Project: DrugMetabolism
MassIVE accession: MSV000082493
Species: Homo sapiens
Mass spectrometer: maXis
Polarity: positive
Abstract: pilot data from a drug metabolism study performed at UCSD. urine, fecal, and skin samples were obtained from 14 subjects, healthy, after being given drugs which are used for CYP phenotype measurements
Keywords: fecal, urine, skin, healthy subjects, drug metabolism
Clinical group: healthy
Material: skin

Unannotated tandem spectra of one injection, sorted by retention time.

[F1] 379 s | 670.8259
563.3829 31
505.3358 28
447.2960 30
331.2157 18
313.2014 19
302.2060 30
264.1769 18
253.8425 21
244.1637 55
233.1721 60
224.1711 23
215.1451 74
195.8004 35
195.1461 30
175.1339 31
166.1225 41
157.1223 19
137.1054 68
117.0872 100
115.0701 18
108.0811 35
99.0747 20

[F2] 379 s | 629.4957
629.4998 100
627.4715 27
626.5118 10
626.3817 9
605.2874 8
574.4413 12
459.3521 7
375.2114 7
361.2130 8
307.2747 7
301.2078 8
261.1352 9
239.9155 8
233.1832 7
221.0089 8
187.1494 8
175.1241 7
159.1364 10
145.0968 8
117.0849 7
115.9605 8
115.0701 19

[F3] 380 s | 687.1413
687.1368 100
685.4356 77
683.4485 6
583.8944 5
555.1346 4
447.2978 5
383.2579 5
377.1049 4
349.2556 5
329.7766 5
327.1968 4
305.8695 5
291.2204 5
290.1551 7
233.1745 11
206.1402 4
195.1445 11
175.1262 9
157.1208 8
117.0879 9
115.0707 7
99.0738 7

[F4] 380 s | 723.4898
686.4317 10
685.4409 31
665.4650 17
664.5168 13
664.4537 47
663.4514 100
608.3901 11
607.3881 59
553.3304 10
552.3344 14
551.3227 31
496.2737 15
495.2640 25
383.1373 8
233.1708 21
204.1524 12
175.1307 24
166.1227 13
137.1031 19
117.0859 24
108.0802 16
99.0738 10

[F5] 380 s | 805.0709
795.5347 23
679.4576 35
621.4156 26
505.3329 24
447.2977 39
389.2542 24
387.2375 23
360.2474 18
302.2060 29
273.1882 28
244.1714 17
233.1741 22
215.1439 31
186.1227 47
185.1190 19
175.1331 100
166.1237 32
159.1300 21
117.0866 51
115.0706 35
108.0770 28
99.0758 26

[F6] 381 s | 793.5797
407.3223 15
367.2539 16
349.2559 17
320.2381 25
291.2183 34
262.1964 38
233.1735 81
204.1529 37
195.1526 16
176.1344 14
175.1315 100
166.1246 25
157.1189 30
145.1174 33
137.0998 27
117.0867 100
116.0725 16
115.0711 20
108.0821 51
101.0913 51
99.0742 17
87.0384 41

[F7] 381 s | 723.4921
686.4453 9
685.4373 34
666.4552 3
665.4664 12
664.4580 49
663.4521 100
609.4009 5
608.3926 33
607.3918 52
552.3291 15
551.3298 49
496.2680 7
495.2658 34
440.2084 4
439.2029 16
383.1420 5
327.0816 6
233.1733 3
175.1299 8
117.0862 7
115.0691 3
108.0825 9

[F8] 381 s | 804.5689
801.0278 27
679.4589 26
621.4158 33
563.3737 28
505.3480 22
448.2985 29
447.2937 38
389.2531 36
302.2057 56
273.1847 97
244.1644 45
233.1752 36
215.1412 46
214.1311 22
204.1516 25
186.1198 37
175.1316 33
157.1082 23
117.0863 100
115.0696 21
101.0891 24
99.0751 34

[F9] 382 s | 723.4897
687.4503 2
686.4387 7
685.4354 28
665.4606 10
664.4569 45
663.4532 100
609.4006 3
608.3936 16
607.3909 42
552.3320 10
551.3270 31
496.2661 4
495.2669 19
440.2060 3
439.2023 9
383.1389 5
349.2600 2
327.0827 3
233.1707 2
175.1295 5
117.0856 4
115.0718 3

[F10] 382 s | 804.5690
802.5782 29
801.5521 26
801.0426 26
737.5096 44
679.4626 35
621.4082 33
563.3766 34
505.3369 35
447.2938 52
360.2523 26
291.2173 24
273.1874 53
244.1628 45
233.1740 47
215.1422 51
186.1209 82
185.1163 26
175.1293 63
157.1183 27
117.0858 100
115.0692 25
101.0920 35

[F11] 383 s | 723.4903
687.4733 1
686.4471 5
685.4346 25
665.4567 12
664.4588 48
663.4518 100
609.3973 5
608.3945 17
607.3910 47
552.3299 10
551.3274 31
497.2706 2
496.2662 6
495.2659 29
440.1982 3
439.2033 12
383.1437 4
327.0802 4
233.1742 1
175.1313 3
117.0877 2
115.0686 1

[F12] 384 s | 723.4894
686.4368 6
685.4374 25
666.4618 2
665.4663 11
664.4571 48
663.4535 100
609.4012 5
608.3958 18
607.3929 42
553.3403 2
552.3328 11
551.3297 31
497.2687 2
496.2692 7
495.2670 25
440.2041 3
439.2091 8
384.1415 2
383.1420 3
233.1743 2
175.1321 4
117.0871 3

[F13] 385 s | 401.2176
399.3078 100
389.7072 9
386.9967 13
382.4013 7
378.0016 17
368.2152 7
368.0022 16
359.9925 9
357.9985 9
356.9912 7
354.1711 8
353.1787 21
352.6795 81
347.9832 9
316.9948 9
278.0823 11
267.1745 9
191.1538 10
177.9776 7
163.0741 17
117.9578 9
101.0852 7

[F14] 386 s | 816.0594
816.0609 100
814.5546 10
813.6439 16
813.0952 8
805.0658 4
663.4462 5
652.5814 4
583.3931 4
505.3392 8
447.2852 4
409.2617 5
355.0681 9
337.0984 4
313.1995 6
299.0627 6
223.0599 4
175.1292 4
157.1229 4
150.1067 5
117.0866 6
101.0902 9
99.0709 5

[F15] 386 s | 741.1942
739.5699 9
663.4482 10
504.1077 31
503.1043 37
430.0935 12
429.0907 49
415.0347 38
359.0267 44
356.0776 9
355.0671 32
301.0628 12
300.0590 18
299.0592 100
281.0472 13
267.1732 10
247.8282 12
239.0923 24
225.0392 26
175.1304 15
167.0494 16
149.0437 15
117.0870 11

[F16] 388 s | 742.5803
742.5779 12
725.5814 43
724.5734 49
687.1408 14
663.4562 10
563.5167 29
562.5220 100
545.5143 15
544.5123 29
504.1089 20
503.1004 13
429.0890 11
415.0513 14
337.0977 12
300.0606 11
299.0620 44
281.0502 12
263.2535 17
262.2503 46
233.1733 12
175.1319 13
117.0875 33

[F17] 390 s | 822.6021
483.3454 24
465.3441 18
407.3027 14
349.2604 34
320.2361 17
291.2187 35
262.1915 41
233.1723 100
231.1778 16
224.1678 15
204.1536 28
195.1449 15
175.1314 44
173.1452 14
166.1277 21
157.1164 20
137.1002 27
117.0850 62
115.0709 40
108.0808 51
99.0727 33
87.0367 15

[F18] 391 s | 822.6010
600.4405 14
407.3061 14
367.2636 12
350.2656 12
337.1092 10
320.7297 15
311.7388 12
291.2154 41
263.1958 14
262.1941 13
234.1836 10
233.1733 100
204.1472 12
195.1482 27
176.1315 11
175.1288 74
166.1250 28
157.1191 20
137.1028 10
117.0869 65
108.0811 38
99.0745 19

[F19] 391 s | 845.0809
845.0810 100
843.5724 27
843.0933 4
842.5923 5
842.1048 5
841.9255 7
841.6464 3
836.7935 5
713.6127 3
549.4883 3
505.8577 3
463.3543 3
447.2881 4
376.2767 3
331.2173 4
322.2158 5
302.2043 3
283.2650 3
137.1025 4
108.0506 3
101.0925 3
99.0742 4

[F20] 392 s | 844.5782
844.5833 100
843.0585 4
842.6026 5
842.2527 5
842.1084 10
841.9100 4
841.1188 4
797.5630 4
738.5121 3
736.6683 3
706.5875 5
679.4709 6
621.4108 3
389.2557 4
365.1318 4
313.2751 4
233.1740 4
215.1447 7
186.1171 3
143.1042 3
117.0861 5
108.0786 4

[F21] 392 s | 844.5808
844.5843 100
842.6644 3
842.6075 11
842.1105 10
841.9112 4
841.6703 4
841.5991 7
841.5325 3
841.4788 2
840.6680 4
679.4619 2
505.3365 3
445.2737 2
365.1382 2
302.2088 3
298.8772 2
273.1891 3
244.1682 3
233.1756 3
195.1559 3
177.1271 3
175.1254 2

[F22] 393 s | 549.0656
547.3682 23
511.2180 20
506.0252 23
494.0045 20
425.2974 20
337.0995 54
305.1499 36
298.3505 46
282.2789 18
252.9872 19
234.1799 30
233.1707 35
204.1518 19
176.1337 21
175.1285 42
166.1260 20
146.1074 18
137.1062 32
125.0947 18
117.0867 100
115.0710 35
108.0811 59

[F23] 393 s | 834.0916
830.5658 19
680.4584 18
679.4631 40
677.4440 18
621.4200 27
563.3768 29
505.3378 51
447.2930 36
389.2619 26
360.2516 20
331.2259 28
302.2071 49
273.1872 84
272.1774 30
244.1660 67
233.1740 29
215.1417 22
186.1220 100
175.1315 36
157.1014 29
117.0867 62
99.0733 21

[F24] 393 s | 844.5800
844.5815 100
842.5978 10
842.2550 2
842.0880 5
841.6500 2
841.5803 4
840.6533 3
737.5008 3
679.4600 2
621.4283 2
447.2954 4
273.1831 3
265.2590 2
252.1565 2
244.1634 4
233.1766 2
186.1186 3
166.1268 4
163.1071 3
157.1100 2
137.1027 2
117.0853 3

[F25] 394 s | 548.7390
546.4883 31
534.4890 33
519.3248 22
483.3332 24
425.3042 31
337.1080 55
305.1388 48
291.2165 55
262.2521 24
233.1760 54
233.1238 21
204.1532 26
195.1452 32
191.0765 23
175.1315 69
137.1024 74
117.0849 100
115.0731 31
108.0838 88
101.0935 31
99.0758 31
87.0361 28

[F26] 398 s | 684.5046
681.5655 14
622.5310 14
621.5285 31
368.1397 20
367.1460 47
366.1462 23
365.1348 26
349.2576 14
338.1077 29
337.1078 12
314.3065 14
313.3088 24
233.1734 38
224.1663 15
175.1305 93
166.1252 31
159.1383 21
137.1049 49
118.0900 19
117.0880 100
108.0816 17
99.0744 19

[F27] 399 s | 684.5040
621.5262 25
483.3536 12
367.1327 14
366.1358 29
365.1429 19
339.1111 21
338.1088 16
337.1045 22
291.2175 21
262.1960 12
255.2635 15
251.1767 12
233.1706 58
197.2243 14
175.1308 100
166.1284 20
137.1012 37
117.0855 75
115.0699 23
108.0800 26
99.0741 17
87.0379 13

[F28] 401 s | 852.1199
483.3566 16
445.3231 12
407.3046 11
349.2591 13
292.2190 14
291.2151 25
291.1814 15
262.1942 35
233.1742 68
231.1553 13
204.1527 41
195.1510 14
175.1292 100
173.1150 22
166.1254 22
137.1046 49
117.0853 39
115.0715 16
108.0831 21
101.0900 21
99.0753 21
87.0386 12

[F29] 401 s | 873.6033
873.5991 100
871.6060 11
846.5454 7
823.2239 7
621.4256 6
447.2987 7
389.2621 8
365.1022 8
364.2568 8
337.1060 6
325.2202 6
319.2206 6
296.0482 6
282.7167 6
273.1641 6
215.1453 6
211.1420 8
195.7984 6
159.1144 6
158.1402 6
157.1044 6
115.9616 6

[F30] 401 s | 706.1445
706.1457 27
704.5152 4
703.4014 3
702.5660 4
700.7700 3
640.9370 3
447.2798 3
418.2920 4
415.2533 3
367.1363 4
366.1384 10
365.1352 100
337.1156 3
271.1614 3
244.1789 3
233.1703 3
195.1528 7
175.1260 7
150.1035 4
118.0959 5
117.0864 6
108.0807 4
